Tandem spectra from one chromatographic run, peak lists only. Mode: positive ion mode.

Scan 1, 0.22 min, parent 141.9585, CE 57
```
53.792,892
59.288,903
64.298,955
75.639,932
75.911,999
116.042,955
```

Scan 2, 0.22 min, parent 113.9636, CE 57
```
50.770,936
75.114,972
87.856,999
```

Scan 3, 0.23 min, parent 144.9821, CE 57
```
55.330,999
86.092,934
106.429,987
```

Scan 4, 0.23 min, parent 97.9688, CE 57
```
53.817,832
56.334,999
60.684,895
62.208,999
67.338,950
78.299,905
83.562,867
```

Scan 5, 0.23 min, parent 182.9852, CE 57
```
57.811,875
59.772,787
60.523,680
108.219,999
133.245,865
179.183,864
```

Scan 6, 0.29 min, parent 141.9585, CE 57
```
119.649,807
139.868,999
```

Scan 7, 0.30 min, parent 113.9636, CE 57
```
60.715,999
83.114,992
93.816,825
```

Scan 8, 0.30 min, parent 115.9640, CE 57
```
51.958,999
```

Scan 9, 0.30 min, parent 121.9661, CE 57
```
50.391,799
75.238,732
99.261,999
```

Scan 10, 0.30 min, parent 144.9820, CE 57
```
55.344,756
56.205,814
59.445,987
72.698,738
79.785,772
91.974,727
96.975,766
109.722,999
```

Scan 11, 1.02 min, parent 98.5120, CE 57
```
55.935,204
56.942,594
57.935,549
72.937,666
77.999,253
84.907,126
87.004,999
90.948,261
96.010,198
```

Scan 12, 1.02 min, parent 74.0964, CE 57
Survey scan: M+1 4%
```
74.096,999
```

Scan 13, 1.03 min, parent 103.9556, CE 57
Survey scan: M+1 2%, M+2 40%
```
62.929,999
103.956,13
```

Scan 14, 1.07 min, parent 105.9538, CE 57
```
64.927,999
105.954,10
```

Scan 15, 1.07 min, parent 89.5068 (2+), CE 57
```
55.935,83
72.937,413
75.496,80
77.999,123
87.004,779
87.505,22
96.009,78
98.512,44
99.948,78
108.958,150
113.964,999
115.943,24
131.974,356
154.990,22
```

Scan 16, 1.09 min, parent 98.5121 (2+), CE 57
```
55.935,165
56.942,999
57.935,137
57.943,54
72.937,665
77.999,115
87.004,352
90.948,189
113.964,385
118.430,52
131.974,105
148.685,40
169.828,48
171.763,43
```

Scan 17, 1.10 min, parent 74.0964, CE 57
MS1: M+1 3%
```
57.070,17
74.096,999
```

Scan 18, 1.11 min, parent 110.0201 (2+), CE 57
```
67.098,43
72.937,176
77.999,188
87.004,999
90.948,102
96.010,132
104.378,41
113.318,43
113.964,585
131.974,191
218.566,76
218.587,80
```

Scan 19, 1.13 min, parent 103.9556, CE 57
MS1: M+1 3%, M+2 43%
```
62.929,999
```

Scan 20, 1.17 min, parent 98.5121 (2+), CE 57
```
54.044,48
55.935,189
56.942,999
57.935,163
57.943,67
67.210,43
71.930,45
72.937,704
84.628,49
87.004,567
90.948,215
96.009,71
113.964,467
131.974,148
```

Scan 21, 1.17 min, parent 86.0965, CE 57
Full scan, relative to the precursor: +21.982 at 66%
```
58.626,121
86.096,999
```

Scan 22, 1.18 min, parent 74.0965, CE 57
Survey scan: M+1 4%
```
57.070,9
74.096,999
```

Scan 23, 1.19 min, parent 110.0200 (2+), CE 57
```
54.300,50
72.937,92
77.999,148
87.004,999
87.506,57
96.009,86
112.424,50
113.964,420
125.006,58
128.760,50
130.706,56
131.974,161
159.679,50
166.960,50
```

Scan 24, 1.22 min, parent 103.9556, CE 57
```
62.929,999
```

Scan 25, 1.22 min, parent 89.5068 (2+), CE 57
```
55.935,94
72.937,508
75.496,76
77.999,138
87.004,735
96.009,72
98.512,55
99.948,93
108.958,157
113.964,999
115.943,26
131.974,352
133.953,27
154.990,32
```

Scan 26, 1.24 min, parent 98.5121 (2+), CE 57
```
55.935,267
56.942,999
57.935,105
66.558,44
72.937,710
77.999,77
78.769,51
87.004,542
90.948,190
101.204,45
113.964,440
131.974,175
192.518,48
192.903,52
```

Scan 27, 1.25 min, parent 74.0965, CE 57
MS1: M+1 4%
```
57.070,6
74.096,999
```

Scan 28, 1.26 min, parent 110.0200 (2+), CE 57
```
51.399,46
55.935,47
72.937,201
76.041,60
77.999,221
87.004,999
90.948,152
96.009,54
98.512,77
104.900,58
113.964,573
131.974,278
```

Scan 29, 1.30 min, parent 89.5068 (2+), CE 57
```
55.935,96
72.937,421
75.496,83
77.999,137
84.501,25
87.004,794
96.009,75
98.512,52
99.948,82
108.958,156
113.964,999
131.974,368
133.954,27
154.990,36
```

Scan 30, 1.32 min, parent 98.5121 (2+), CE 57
```
51.552,49
52.044,45
55.935,207
56.942,999
57.935,117
57.943,48
72.937,617
86.539,53
87.004,499
90.948,179
98.512,63
113.964,339
131.974,151
180.051,49
```

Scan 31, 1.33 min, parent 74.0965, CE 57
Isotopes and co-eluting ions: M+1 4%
```
57.070,8
74.096,999
```

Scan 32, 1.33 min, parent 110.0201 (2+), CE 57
```
51.881,39
54.469,36
72.937,108
74.276,36
77.999,206
85.282,46
87.004,999
90.948,104
96.010,89
98.512,63
110.021,38
113.964,412
131.975,152
205.594,44
```

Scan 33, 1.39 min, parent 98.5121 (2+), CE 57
```
55.935,268
56.942,999
71.094,105
72.937,975
74.242,124
77.999,114
87.004,856
90.948,278
113.964,769
125.239,95
131.974,152
141.888,97
152.704,110
161.047,93
```

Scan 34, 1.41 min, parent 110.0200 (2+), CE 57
```
72.937,140
77.999,213
87.004,999
89.234,55
90.354,54
90.948,65
96.009,158
113.964,419
131.974,126
152.422,58
```

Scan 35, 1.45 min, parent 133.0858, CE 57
```
72.045,999
90.904,224
91.904,509
```

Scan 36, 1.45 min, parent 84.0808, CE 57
```
56.050,665
84.081,999
```

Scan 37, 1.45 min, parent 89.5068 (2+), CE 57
```
55.935,93
71.929,30
72.044,70
72.937,356
75.496,78
77.999,129
87.004,805
96.009,89
98.512,61
99.948,72
108.958,158
113.964,999
131.974,374
154.990,33
```

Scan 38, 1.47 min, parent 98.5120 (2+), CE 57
```
55.935,183
56.942,999
57.943,65
60.078,48
67.961,45
72.937,716
74.475,53
87.004,333
90.948,180
101.527,52
101.895,54
113.964,342
131.974,140
149.031,62
```

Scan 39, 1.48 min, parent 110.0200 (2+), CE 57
```
70.006,60
72.937,135
73.487,63
77.999,182
83.975,65
87.004,999
90.219,63
96.009,146
108.450,62
113.964,514
123.959,60
131.974,124
191.900,62
219.445,104
```

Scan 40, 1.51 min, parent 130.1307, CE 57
```
53.002,38
55.054,19
57.070,999
74.096,721
```

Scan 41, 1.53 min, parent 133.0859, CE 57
```
74.936,335
90.904,353
91.904,999
```

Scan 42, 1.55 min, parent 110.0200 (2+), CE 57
```
64.286,51
72.937,67
77.999,217
87.004,999
87.505,74
90.948,100
93.569,51
96.009,116
98.512,70
113.964,409
131.974,126
145.718,53
219.444,62
219.466,57
```

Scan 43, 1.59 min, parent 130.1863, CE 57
```
53.003,21
57.070,999
74.096,870
```

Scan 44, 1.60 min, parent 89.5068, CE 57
```
54.896,32
55.935,175
72.044,88
72.937,999
77.999,148
83.976,30
87.004,996
```

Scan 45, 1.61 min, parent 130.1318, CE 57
```
53.002,40
57.070,999
74.096,755
```

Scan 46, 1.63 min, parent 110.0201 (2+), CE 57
```
51.077,42
63.862,55
72.937,102
77.999,158
87.004,999
90.948,69
96.009,93
98.512,86
113.964,344
131.974,142
133.830,46
```

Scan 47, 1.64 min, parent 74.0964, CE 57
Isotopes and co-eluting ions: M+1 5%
```
57.070,19
74.096,999
```

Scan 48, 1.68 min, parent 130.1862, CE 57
```
53.002,19
57.070,999
72.103,17
74.096,869
```

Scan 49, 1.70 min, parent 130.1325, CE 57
```
57.070,999
74.096,952
88.973,19
114.060,17
```

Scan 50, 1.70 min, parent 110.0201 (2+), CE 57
```
55.935,41
72.937,122
77.999,193
85.475,36
87.004,999
90.948,68
96.010,104
98.512,79
113.964,390
118.415,41
126.291,44
131.974,154
171.293,40
```

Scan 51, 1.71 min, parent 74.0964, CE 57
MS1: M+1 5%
```
57.070,21
74.096,999
```

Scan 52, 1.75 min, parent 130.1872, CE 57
```
53.002,24
57.070,999
74.096,896
```

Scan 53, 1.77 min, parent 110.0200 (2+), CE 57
```
72.937,128
77.999,149
87.004,999
90.948,71
96.010,85
98.512,73
113.964,391
131.974,160
134.728,51
158.281,42
```

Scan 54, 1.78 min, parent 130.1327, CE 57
```
57.070,999
69.025,15
74.096,855
130.136,20
```

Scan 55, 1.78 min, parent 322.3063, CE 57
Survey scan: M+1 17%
```
57.070,43
74.097,40
90.057,12
98.119,12
130.159,999
131.930,11
148.196,12
182.812,11
227.851,13
```

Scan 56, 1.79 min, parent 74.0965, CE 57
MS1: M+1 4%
```
57.070,23
74.096,999
```

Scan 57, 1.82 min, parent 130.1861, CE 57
```
53.002,27
57.070,999
74.096,866
```

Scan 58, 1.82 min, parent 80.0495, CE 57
```
53.039,41
80.049,999
```

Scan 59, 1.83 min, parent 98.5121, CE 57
```
55.935,221
56.942,999
57.935,174
57.943,58
72.937,876
73.937,53
77.999,93
83.118,52
87.004,493
90.948,369
```

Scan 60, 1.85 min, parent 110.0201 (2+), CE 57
```
50.244,50
53.043,57
55.283,63
62.928,54
72.937,118
77.999,116
87.004,999
89.939,54
96.009,99
104.151,55
113.964,386
131.974,205
164.521,68
```

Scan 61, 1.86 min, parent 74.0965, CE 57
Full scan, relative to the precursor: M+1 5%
```
57.070,11
74.096,999
```

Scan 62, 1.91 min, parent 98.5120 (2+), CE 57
```
55.935,201
56.942,999
57.935,224
67.092,78
70.065,118
72.937,967
77.999,148
81.007,78
87.004,511
87.648,77
90.947,342
113.964,434
131.975,122
195.191,78
```

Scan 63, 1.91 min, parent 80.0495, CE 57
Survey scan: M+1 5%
```
53.039,38
80.049,999
```

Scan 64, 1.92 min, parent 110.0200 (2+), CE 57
```
60.778,44
68.742,47
72.868,43
72.937,92
77.999,153
87.004,999
90.948,108
96.009,143
98.512,53
113.964,415
131.975,179
178.942,49
```

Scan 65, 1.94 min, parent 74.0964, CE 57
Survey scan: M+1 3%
```
57.070,10
74.096,999
```

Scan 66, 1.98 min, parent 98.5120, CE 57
```
55.935,339
56.942,999
57.935,112
57.943,81
70.065,72
72.937,829
73.937,81
77.998,70
87.004,392
90.948,293
```

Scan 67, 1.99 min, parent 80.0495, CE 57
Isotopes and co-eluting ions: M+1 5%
```
53.039,35
80.049,999
```

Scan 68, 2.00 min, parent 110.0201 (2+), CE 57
```
52.012,41
71.503,47
71.917,44
72.937,113
76.104,46
77.999,122
87.004,999
87.505,61
90.947,78
96.009,64
98.512,71
113.964,432
131.974,196
```

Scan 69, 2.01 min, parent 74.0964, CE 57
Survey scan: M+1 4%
```
57.070,13
74.096,999
```

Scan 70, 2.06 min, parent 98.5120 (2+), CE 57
```
55.935,188
56.942,999
57.935,130
57.943,86
70.065,95
72.937,695
73.937,112
77.998,75
87.004,460
90.948,357
104.898,71
113.963,331
131.974,117
138.150,74
```

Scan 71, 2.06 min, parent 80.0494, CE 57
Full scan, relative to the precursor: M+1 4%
```
53.039,38
80.049,999
```

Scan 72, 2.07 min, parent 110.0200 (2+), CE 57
```
63.092,41
67.915,49
72.937,65
77.403,50
77.999,218
87.004,999
90.948,104
96.010,110
98.512,87
99.120,50
113.964,474
131.974,204
145.400,52
216.481,60
```

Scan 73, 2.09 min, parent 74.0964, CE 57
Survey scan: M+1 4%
```
57.070,14
74.096,999
```

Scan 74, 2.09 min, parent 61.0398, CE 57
```
52.076,21
55.318,21
58.642,19
61.040,999
```

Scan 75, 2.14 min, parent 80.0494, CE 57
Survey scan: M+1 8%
```
53.039,40
80.049,999
```

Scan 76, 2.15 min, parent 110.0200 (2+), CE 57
```
60.854,45
61.108,49
72.937,95
77.999,184
87.004,999
87.506,53
90.948,105
96.010,129
113.964,460
127.359,54
131.974,164
135.616,52
204.435,49
212.724,47
```

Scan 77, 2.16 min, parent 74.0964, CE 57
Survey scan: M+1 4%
```
57.070,13
74.096,999
```

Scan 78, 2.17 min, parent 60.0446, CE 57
```
56.401,11
60.045,999
```

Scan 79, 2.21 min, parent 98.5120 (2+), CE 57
```
55.935,237
56.942,999
57.935,155
57.943,143
65.406,127
70.065,117
72.937,967
87.004,490
90.948,473
113.964,406
118.434,116
123.448,104
131.974,205
178.162,101
```

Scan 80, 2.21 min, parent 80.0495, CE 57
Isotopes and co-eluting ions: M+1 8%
```
53.039,35
80.049,999
```

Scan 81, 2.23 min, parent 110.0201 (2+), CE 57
```
54.401,49
56.002,50
57.105,46
59.252,50
72.395,52
72.937,128
77.999,213
87.004,999
90.947,54
96.009,72
113.964,417
131.974,221
175.858,51
219.258,93
```

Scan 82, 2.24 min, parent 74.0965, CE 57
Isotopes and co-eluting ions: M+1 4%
```
57.070,13
74.096,999
```

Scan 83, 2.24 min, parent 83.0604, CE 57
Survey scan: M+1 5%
```
56.050,44
83.060,999
```

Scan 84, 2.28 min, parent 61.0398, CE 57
```
56.623,22
58.664,23
61.040,999
```

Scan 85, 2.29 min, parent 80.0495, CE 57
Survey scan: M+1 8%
```
53.039,44
80.050,999
```

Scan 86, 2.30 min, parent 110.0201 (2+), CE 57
```
65.928,68
68.885,68
72.937,165
77.999,107
87.004,999
90.948,83
95.841,67
96.009,175
98.512,118
104.907,75
113.964,442
131.974,209
```

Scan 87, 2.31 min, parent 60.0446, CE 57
```
51.708,13
60.045,999
```

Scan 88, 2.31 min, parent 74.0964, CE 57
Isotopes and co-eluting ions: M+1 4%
```
57.070,17
74.096,999
```

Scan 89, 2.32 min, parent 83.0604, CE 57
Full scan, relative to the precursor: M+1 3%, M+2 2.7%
```
56.050,27
83.060,999
```

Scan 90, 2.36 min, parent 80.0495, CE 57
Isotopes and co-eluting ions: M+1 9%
```
53.039,38
80.049,999
```

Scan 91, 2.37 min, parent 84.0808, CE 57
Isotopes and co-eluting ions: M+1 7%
```
82.918,298
84.044,857
84.064,848
84.081,999
```

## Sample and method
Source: Homo sapiens
Mass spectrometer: Thermo Q Exactive HF hybrid Orbitrap
Study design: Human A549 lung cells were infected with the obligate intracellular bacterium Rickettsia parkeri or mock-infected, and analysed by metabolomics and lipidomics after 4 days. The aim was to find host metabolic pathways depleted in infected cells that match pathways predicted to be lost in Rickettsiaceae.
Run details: strain: A549; treatment: mock infection (DMEM only); time: 4 days; material: A549 cells; genotype: Human
Data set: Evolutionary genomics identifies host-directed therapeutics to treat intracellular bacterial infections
